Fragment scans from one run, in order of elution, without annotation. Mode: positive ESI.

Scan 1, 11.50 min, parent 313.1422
(91.0546, 0.77)
(121.0276, 0.05)
(135.1141, 0.02)
(149.0220, 1.00)
(170.1196, 0.02)
(205.0835, 0.27)
(239.0627, 0.04)
(245.2260, 0.02)
(253.1508, 0.02)
(277.1816, 0.03)
(281.2450, 0.02)
(296.1890, 0.03)
(313.1443, 0.49)

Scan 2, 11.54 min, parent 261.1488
(54.9897, 0.13)
(88.1110, 0.06)
(98.9753, 0.47)
(140.0065, 1.00)
(160.0435, 0.23)
(220.0599, 0.09)
(242.9671, 0.28)
(243.1024, 0.38)
(244.1345, 0.09)
(261.1488, 0.47)

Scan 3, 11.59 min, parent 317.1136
(88.1117, 0.05)
(218.1939, 0.01)
(256.9662, 0.06)
(282.2217, 0.05)
(299.1506, 0.02)
(317.1143, 1.00)

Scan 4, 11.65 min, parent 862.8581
(562.5284, 0.05)
(563.5063, 0.23)
(563.5728, 0.21)
(565.5516, 0.05)
(575.5024, 0.18)
(577.5223, 0.08)
(589.5180, 0.07)
(589.5895, 0.39)
(591.5256, 0.13)
(591.6041, 0.57)
(603.5300, 0.05)
(780.5670, 0.06)
(845.8726, 0.10)
(862.8613, 1.00)

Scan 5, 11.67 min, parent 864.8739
(257.2475, 0.06)
(577.5174, 0.02)
(591.6047, 0.03)
(609.6212, 0.05)
(847.8456, 1.00)
(864.8741, 0.31)

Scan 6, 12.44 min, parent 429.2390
(59.0629, 0.02)
(88.1140, 0.03)
(102.1255, 0.01)
(103.1309, 0.01)
(165.0892, 0.08)
(295.1951, 0.02)
(325.0004, 0.01)
(369.1252, 0.01)
(371.1464, 0.01)
(371.1790, 0.01)
(383.3372, 0.04)
(411.2578, 0.01)
(412.3958, 0.01)
(429.2397, 1.00)

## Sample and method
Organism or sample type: Aedes albopictus
Material: eggs
Method: QTOF positive mode
Time: 11 days post-oviposition
Treatment: long day photoperiod (16h light:8h dark), non-diapause
Data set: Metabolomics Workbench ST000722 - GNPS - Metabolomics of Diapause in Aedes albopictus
